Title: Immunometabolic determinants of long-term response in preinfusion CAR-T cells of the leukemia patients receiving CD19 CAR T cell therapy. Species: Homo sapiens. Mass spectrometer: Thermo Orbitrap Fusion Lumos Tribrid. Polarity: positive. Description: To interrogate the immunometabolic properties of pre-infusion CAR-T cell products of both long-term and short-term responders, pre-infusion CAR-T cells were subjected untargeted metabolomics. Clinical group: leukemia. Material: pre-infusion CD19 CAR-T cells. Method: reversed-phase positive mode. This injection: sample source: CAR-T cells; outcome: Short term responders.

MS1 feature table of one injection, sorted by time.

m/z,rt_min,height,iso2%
601.4401,10.78,2.4e5,-
133.0634,10.78,1.8e5,-
782.3874,10.78,1.7e5,-
896.7385,10.78,1.6e5,-
124.0919,10.78,1.5e5,-
178.2826,10.79,2.6e5,-
124.0523,10.80,3.7e5,-
579.4268,10.80,1.9e5,-
130.1589,10.81,1.1e6,-
126.1025,10.82,1.1e6,-
557.4136,10.82,2.4e5,-
638.3372,10.83,8.9e5,-
664.3530,10.83,2.0e5,-
694.3998,10.84,6.1e5,-
679.3637,10.84,4.3e5,-
643.2925,10.84,4.0e5,-
366.3731,10.84,3.9e5,-
223.0637,10.84,2.7e5,-
248.0590,10.84,2.3e5,-
565.2478,10.84,1.9e5,-
136.0868,10.85,1.2e6,-
355.0700,10.85,9.0e5,22
371.1013,10.85,8.4e5,19
114.0912,10.85,5.1e5,-
445.1202,10.85,3.9e5,26
165.0770,10.85,3.9e5,-
139.0865,10.85,3.7e5,-
535.4003,10.85,1.9e5,-
126.1025,10.86,1.0e6,-
169.1083,10.88,1.2e6,-
242.1151,10.88,2.9e5,-
228.1244,10.88,1.6e5,-
950.6346,10.89,4.9e5,21
124.0523,10.89,4.0e5,-
512.4679,10.89,1.1e6,-
138.1024,10.89,7.0e5,-
955.5897,10.89,4.9e5,-
486.4521,10.89,2.8e5,-
896.7388,10.89,1.8e5,-
679.4479,10.89,1.7e5,-
359.3158,10.91,4.2e5,-
329.1575,10.91,1.8e5,-
395.2770,10.92,3.3e5,-
202.0887,10.92,1.9e5,-
341.3050,10.93,8.0e5,-
202.0867,10.93,1.7e5,-
178.2825,10.93,1.5e5,-
924.2695,10.94,7.4e5,-
926.2685,10.94,6.1e5,-
723.5419,10.94,5.8e5,-
747.5931,10.94,4.4e5,-
553.3897,10.94,3.0e5,-
895.7349,10.94,2.9e5,-
897.7489,10.94,2.2e5,-
928.2667,10.94,2.0e5,-
173.0821,10.96,3.1e5,-
160.0743,10.96,1.7e5,-
114.0912,10.97,5.1e5,-
925.2702,10.98,6.2e5,-
927.2681,10.98,3.1e5,-
794.5307,10.98,2.4e5,-
531.4078,10.98,2.3e5,-
706.4960,10.99,9.5e5,-
708.5102,10.99,6.0e5,-
284.2948,10.99,5.8e5,-
1210.8113,10.99,5.0e5,37
123.0804,10.99,4.3e5,-
724.0433,10.99,4.3e5,-
310.3106,11.00,1.4e6,-
178.2854,11.00,3.5e5,-
165.9828,11.00,2.3e5,-
607.3913,11.02,1.0e6,13
136.0616,11.04,1.4e6,-
138.1024,11.05,7.6e5,-
178.2832,11.05,4.3e5,-
551.3286,11.05,2.8e5,-
666.4637,11.05,2.7e5,-
140.0817,11.06,1.4e6,-
123.0793,11.06,1.3e6,-
111.0915,11.06,1.0e6,-
126.1025,11.06,9.8e5,-
179.0928,11.06,5.9e5,-
793.5277,11.06,3.6e5,-
113.0708,11.07,1.5e6,-
136.0617,11.10,1.4e6,-
934.6396,11.10,1.0e6,25
114.0912,11.10,5.4e5,-
124.0523,11.10,3.5e5,-
137.0820,11.11,6.6e5,-
336.3263,11.13,4.8e5,-
111.0916,11.13,1.1e6,-
369.3517,11.16,1.2e6,-
512.4681,11.16,9.2e5,-
850.2512,11.16,5.2e5,-
881.7558,11.16,5.1e5,-
879.7411,11.16,4.4e5,-
943.7927,11.16,3.4e5,-
855.4073,11.16,3.4e5,-
829.6147,11.16,3.2e5,-
1074.3055,11.16,3.1e5,-
917.7766,11.16,2.9e5,-
915.7618,11.16,2.8e5,-
853.2494,11.16,2.4e5,-
853.7251,11.16,2.1e5,-
855.7403,11.16,1.9e5,-
1154.0267,11.16,1.8e5,-
942.7811,11.16,1.7e5,-
923.7658,11.16,1.6e5,-
136.0868,11.17,1.3e6,-
125.0902,11.17,1.2e6,-
149.0234,11.17,1.0e6,-
138.1024,11.17,7.6e5,-
148.0870,11.17,5.6e5,-
752.5626,11.17,4.3e5,-
178.2845,11.17,2.8e5,-
135.0791,11.17,2.5e5,-
121.0760,11.17,2.4e5,-
160.0868,11.17,2.2e5,-
133.0759,11.17,1.7e5,-
201.1135,11.18,1.8e5,-
473.3181,11.21,3.9e5,-
124.0523,11.22,4.2e5,-
113.0708,11.25,1.5e6,-
112.0868,11.25,1.1e6,-
138.1025,11.25,7.1e5,-
144.9822,11.28,1.3e6,-
217.1196,11.28,1.2e6,-
130.1589,11.28,1.1e6,-
115.1228,11.28,6.5e5,-
486.4524,11.28,6.3e5,-
647.4590,11.28,2.4e5,-
941.7773,11.28,1.9e5,-
741.5624,11.28,1.8e5,-
484.4364,11.28,1.7e5,-
1149.0725,11.28,1.7e5,-
158.1539,11.29,2.4e5,-
111.0916,11.31,1.5e6,-
124.0522,11.32,3.6e5,-
998.2885,11.33,7.8e5,91
684.2032,11.33,4.6e5,44
852.2497,11.33,3.8e5,-
928.4249,11.33,3.8e5,-
367.3360,11.33,3.6e5,-
815.7003,11.33,3.4e5,-
1074.3049,11.33,3.2e5,-
1073.3076,11.33,2.8e5,-
1148.3239,11.33,2.6e5,-
777.2332,11.33,2.6e5,-
880.7447,11.33,2.6e5,-
927.2683,11.33,2.3e5,-
475.2975,11.33,2.3e5,-
1002.4434,11.33,2.1e5,41
782.3874,11.33,1.9e5,-
1221.3448,11.33,1.8e5,-
942.7807,11.33,1.6e5,-
857.4056,11.33,1.6e5,-
807.5725,11.33,1.5e5,-
854.2491,11.33,1.5e5,-
113.0708,11.35,1.4e6,-
125.0901,11.35,1.1e6,-
907.7719,11.35,2.0e5,-
873.7706,11.35,1.9e5,-
231.1354,11.36,3.8e5,-
156.0767,11.36,3.4e5,-
206.1399,11.36,3.4e5,-
209.1032,11.36,3.2e5,-
203.1038,11.36,3.1e5,-
191.1292,11.36,2.6e5,-
245.1511,11.36,2.5e5,-
187.0979,11.36,2.4e5,-
219.1353,11.36,2.3e5,-
208.1192,11.36,2.1e5,-
681.4758,11.36,1.7e5,-
698.4993,11.36,1.7e5,-
178.2838,11.38,3.5e5,-
124.0523,11.39,3.6e5,-
123.0792,11.42,1.5e6,-
138.1024,11.42,1.4e6,-
165.1134,11.42,1.3e6,-
153.1135,11.42,1.2e6,-
179.0928,11.42,1.1e6,-
175.0978,11.42,1.0e6,-
137.0821,11.42,9.5e5,-
150.1026,11.42,8.7e5,-
190.1088,11.42,8.5e5,-
128.1181,11.42,8.5e5,-
177.1135,11.42,7.9e5,-
176.0931,11.42,7.7e5,-
134.0712,11.42,6.0e5,-
188.0931,11.42,5.9e5,-
200.0931,11.42,5.8e5,-
148.0869,11.42,5.7e5,-
204.1242,11.42,5.7e5,-
165.0770,11.42,5.5e5,-
138.0661,11.42,5.3e5,-
167.0926,11.42,5.1e5,-
109.0759,11.42,4.9e5,-
120.0556,11.42,4.6e5,-
152.0818,11.42,4.2e5,-
189.1135,11.42,4.2e5,-
